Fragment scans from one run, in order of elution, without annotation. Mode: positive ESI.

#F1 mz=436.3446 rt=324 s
71.0855 [5]
149.0218 [54]
167.0318 [16]
279.1209 [5]
279.1539 [5]
391.2838 [63]
419.1705 [33]
419.2867 [9]
419.3083 [12]
436.3391 [100]

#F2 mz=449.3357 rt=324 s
59.0624 [65]
149.0296 [2]
283.1463 [5]
350.3401 [8]
419.2448 [3]
449.3394 [100]

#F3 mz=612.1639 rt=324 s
207.0330 [12]
223.0658 [29]
266.9975 [13]
281.0507 [92]
297.0803 [52]
299.0604 [9]
355.0708 [100]
373.0821 [10]
595.1261 [11]
612.1646 [83]

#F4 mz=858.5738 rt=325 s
59.0652 [3]
184.0673 [1]
184.0771 [9]
798.4183 [4]
798.5034 [15]
800.5709 [16]
828.5141 [6]
857.0456 [4]
858.5771 [100]

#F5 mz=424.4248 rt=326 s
162.9463 [9]
222.0204 [5]
239.1460 [8]
250.2448 [8]
250.2802 [6]
355.2544 [32]
364.2561 [100]
364.7540 [13]
394.2843 [5]
407.3600 [5]

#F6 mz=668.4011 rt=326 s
159.0793 [21]
215.1497 [7]
253.1282 [24]
539.2473 [9]
595.3119 [18]
595.3367 [13]
651.3389 [10]
651.3854 [100]
651.4155 [23]
668.3968 [17]

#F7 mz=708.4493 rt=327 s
88.1139 [25]
280.2538 [4]
488.4759 [16]
506.4959 [29]
506.5257 [5]
525.5128 [11]
621.3458 [13]
668.4125 [12]
678.9896 [14]
708.4415 [100]

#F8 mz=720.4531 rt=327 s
100.1119 [10]
100.1238 [4]
184.0724 [46]
184.0930 [6]
185.0769 [10]
229.0985 [6]
283.2927 [6]
621.3168 [31]
621.3495 [100]

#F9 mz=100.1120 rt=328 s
55.0569 [100]
58.0672 [3]
83.0872 [63]
100.1140 [74]

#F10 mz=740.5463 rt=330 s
88.1121 [16]
184.0765 [100]
304.1266 [36]
350.3312 [32]
681.4415 [38]
724.5360 [21]
727.5690 [36]
730.5306 [99]
731.5329 [54]
732.5490 [65]

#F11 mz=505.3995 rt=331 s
59.0637 [31]
408.3378 [5]
505.4002 [100]

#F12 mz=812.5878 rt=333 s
184.0724 [29]
450.2836 [3]
626.5217 [3]
627.5285 [11]
693.4432 [8]
752.5181 [23]
754.5408 [100]
777.5613 [3]
794.5983 [40]
794.6526 [3]

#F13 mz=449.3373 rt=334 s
59.0637 [39]
71.0901 [1]
151.0345 [1]
290.1855 [1]
350.3338 [1]
431.3903 [2]
449.3426 [100]

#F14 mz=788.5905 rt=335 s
184.0748 [15]
602.5223 [4]
603.5129 [2]
730.5380 [100]
788.5814 [45]

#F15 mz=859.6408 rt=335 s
59.0635 [4]
413.2645 [100]
469.3275 [59]
676.5129 [4]
739.5581 [4]
758.5788 [5]
800.5385 [7]
801.5526 [6]
802.5385 [8]
859.6490 [15]

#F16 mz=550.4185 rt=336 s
165.0854 [1]
317.0973 [7]
378.3840 [3]
378.4120 [11]
378.4375 [1]
396.4173 [15]
490.2553 [8]
507.3837 [6]
532.4044 [10]
550.4232 [100]

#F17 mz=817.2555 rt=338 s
179.1089 [27]
184.0728 [31]
219.1753 [89]
730.5308 [41]
756.5499 [42]
759.5668 [92]
779.5466 [61]
800.5090 [53]
800.5373 [29]
817.2521 [100]

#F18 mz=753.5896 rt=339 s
184.0711 [34]
548.4634 [2]
548.4899 [5]
556.5084 [2]
570.4581 [9]
693.4392 [3]
694.4416 [12]
736.5407 [2]
736.5839 [3]
753.5850 [100]

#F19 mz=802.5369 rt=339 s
184.0730 [1]
219.1743 [17]
220.1776 [7]
311.2592 [1]
597.4905 [1]
619.4720 [12]
743.4623 [13]
785.5368 [3]
802.5431 [100]

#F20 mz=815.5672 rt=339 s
184.0727 [12]
756.5480 [7]
757.5568 [100]
778.5333 [3]

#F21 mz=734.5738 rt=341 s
184.0748 [12]
185.0903 [4]
264.2867 [6]
282.2827 [12]
385.0196 [3]
536.5146 [15]
554.5109 [54]
572.5275 [91]
609.2671 [7]
734.5718 [100]

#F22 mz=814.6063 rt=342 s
184.0731 [11]
631.4680 [12]
755.4653 [12]
756.5536 [100]

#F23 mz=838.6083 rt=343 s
184.0729 [14]
578.5340 [3]
780.5499 [100]
838.6035 [24]

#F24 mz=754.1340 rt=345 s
184.0726 [100]
621.4626 [8]
666.5005 [13]
667.4697 [13]
703.5642 [25]
704.5700 [35]
705.5823 [16]
725.5414 [19]
726.5533 [34]
727.5649 [18]

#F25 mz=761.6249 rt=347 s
184.0724 [26]
703.5707 [100]
761.6180 [12]

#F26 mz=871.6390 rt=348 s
88.1130 [9]
184.0691 [34]
756.5482 [30]
780.5635 [21]
784.5411 [6]
784.5648 [59]
784.6112 [12]
811.5368 [9]
854.5948 [6]
871.6271 [100]

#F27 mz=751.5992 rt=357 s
568.5066 [62]
692.4993 [100]
749.1820 [2]

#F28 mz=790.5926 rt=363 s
184.0727 [48]
369.3511 [82]
404.3843 [25]
604.5352 [3]
605.5391 [21]
649.5150 [48]
692.5043 [3]
732.5532 [100]
751.5862 [6]
752.5729 [3]

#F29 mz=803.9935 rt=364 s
184.0740 [66]
219.1701 [11]
413.2704 [13]
621.4767 [95]
621.4969 [12]
745.4822 [100]
745.5124 [18]
769.4591 [14]
780.5444 [14]
801.9824 [14]

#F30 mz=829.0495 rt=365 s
146.9835 [6]
513.2466 [4]
623.5027 [10]
624.5073 [9]
645.4850 [92]
646.4844 [82]
769.4750 [77]
770.4812 [100]
825.8748 [3]
826.9246 [2]

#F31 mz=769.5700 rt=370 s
184.0735 [19]
502.3289 [4]
575.5068 [4]
597.4831 [10]
721.4747 [12]
758.5638 [100]
759.5698 [11]

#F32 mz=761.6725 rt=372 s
124.9990 [4]
184.0726 [100]
185.0757 [48]
186.0771 [37]
187.0793 [5]
759.1467 [6]

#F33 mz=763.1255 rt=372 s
184.0729 [100]
185.0742 [53]
186.0770 [59]
186.0990 [5]
187.0779 [24]
188.0786 [13]
758.5800 [6]
760.5922 [6]

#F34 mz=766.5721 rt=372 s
184.0723 [18]
581.5372 [1]
623.5073 [4]
624.5056 [6]
625.5108 [58]
758.5678 [23]
766.5668 [100]

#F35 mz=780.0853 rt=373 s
146.9807 [7]
184.0730 [6]
575.5058 [16]
597.4833 [72]
721.4741 [100]
758.5803 [4]
759.5767 [8]
760.5709 [6]
778.0864 [3]

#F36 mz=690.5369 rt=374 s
184.0746 [21]
450.3049 [2]
549.4857 [19]
575.4923 [1]
575.5150 [2]
690.5381 [100]

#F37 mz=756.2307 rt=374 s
86.0989 [3]
184.0730 [100]
184.1022 [6]
185.0699 [5]
185.0825 [5]
186.0753 [10]
738.6077 [5]

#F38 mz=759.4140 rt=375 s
86.0977 [3]
125.0001 [7]
184.0733 [100]
185.0758 [39]
497.3405 [3]
757.1519 [13]

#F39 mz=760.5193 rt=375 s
124.9995 [5]
184.0732 [100]
185.0763 [44]
186.0777 [19]
758.1525 [8]

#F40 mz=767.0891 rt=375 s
184.0735 [35]
580.5315 [5]
581.5355 [7]
581.5579 [4]
582.5458 [8]
624.5021 [9]
625.5059 [15]
626.5108 [27]
758.5706 [100]
759.5744 [8]

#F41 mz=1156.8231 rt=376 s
184.0732 [23]
579.5259 [4]
758.5761 [21]
759.5677 [5]
765.5602 [3]
784.5659 [4]
784.5992 [28]
1156.8248 [100]

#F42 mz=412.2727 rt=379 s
86.0989 [9]
125.0009 [8]
319.2004 [100]
320.1997 [56]
320.2144 [9]
321.2139 [48]
322.2315 [25]
345.2035 [13]
395.2726 [24]
412.2738 [35]

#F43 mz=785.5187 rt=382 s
86.0972 [4]
124.9993 [11]
184.0725 [100]
184.8566 [3]
184.9603 [6]
185.0747 [40]
496.3401 [3]
497.3414 [3]
602.5229 [3]
783.0873 [20]

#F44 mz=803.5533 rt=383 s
184.0716 [2]
478.3310 [8]
502.3353 [3]
504.3390 [2]
528.3420 [11]
601.5182 [5]
662.4460 [2]
675.4384 [4]
784.5731 [2]
803.5573 [100]

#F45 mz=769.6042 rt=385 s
184.0724 [8]
185.0763 [2]
579.5340 [10]
580.5375 [100]
628.5281 [4]
752.5504 [8]

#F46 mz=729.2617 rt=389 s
184.0759 [100]

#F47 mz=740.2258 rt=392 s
599.4965 [100]
599.5447 [30]
681.4817 [13]
681.5038 [13]

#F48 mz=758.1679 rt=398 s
124.9995 [3]
184.0733 [100]
185.0768 [11]
740.6086 [2]

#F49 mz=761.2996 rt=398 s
86.0980 [3]
125.0006 [8]
184.0736 [100]
185.0760 [38]
496.3374 [2]
497.3414 [3]
759.1614 [14]

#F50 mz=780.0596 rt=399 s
184.0736 [45]
478.3320 [11]
479.3297 [3]
504.3426 [11]
505.3447 [5]
596.5224 [3]
651.4423 [3]
720.5325 [2]
778.0656 [2]
780.0603 [100]

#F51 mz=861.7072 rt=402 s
184.0724 [85]
185.0743 [8]
550.3340 [4]
760.5820 [100]
761.5763 [3]
761.6001 [4]
762.5861 [9]

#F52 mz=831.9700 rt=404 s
184.0727 [11]
341.2988 [4]
627.5150 [4]
627.5419 [9]
649.4664 [8]
649.5123 [96]
773.5092 [100]
811.5969 [5]
828.6282 [4]
829.9026 [8]

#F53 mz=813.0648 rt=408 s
125.0004 [4]
184.0732 [100]
185.0759 [27]
186.0771 [12]
502.3235 [3]
810.6000 [5]
813.0617 [4]

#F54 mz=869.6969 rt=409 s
184.0718 [15]
786.5975 [100]
811.6036 [16]

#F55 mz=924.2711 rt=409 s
267.0027 [19]
281.0520 [21]
355.0718 [100]
371.1073 [65]
429.0908 [72]
445.1179 [44]
786.5875 [14]
837.6481 [16]
889.1999 [27]
889.2543 [14]

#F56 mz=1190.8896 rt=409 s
184.0721 [10]
625.5178 [3]
749.5049 [7]
786.6006 [78]
787.5975 [38]
788.6138 [3]
808.5822 [100]
809.5892 [53]
810.5942 [12]
1190.8807 [47]

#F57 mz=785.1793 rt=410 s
184.0733 [100]
185.0698 [10]
185.0820 [10]
185.0921 [7]
186.0776 [5]

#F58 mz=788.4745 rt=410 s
124.9998 [5]
184.0726 [100]
185.0754 [47]
186.0770 [21]
786.0914 [11]

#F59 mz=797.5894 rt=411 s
184.0729 [100]
185.0759 [13]
625.5176 [6]
749.5057 [7]
786.6001 [60]
787.6052 [8]

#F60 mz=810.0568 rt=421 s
124.9958 [5]
184.0727 [100]
601.5197 [8]
775.5139 [7]
783.6537 [5]
784.5681 [27]
785.5818 [18]
785.6093 [8]
808.0229 [6]
810.0572 [15]

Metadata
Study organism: Homo sapiens
Study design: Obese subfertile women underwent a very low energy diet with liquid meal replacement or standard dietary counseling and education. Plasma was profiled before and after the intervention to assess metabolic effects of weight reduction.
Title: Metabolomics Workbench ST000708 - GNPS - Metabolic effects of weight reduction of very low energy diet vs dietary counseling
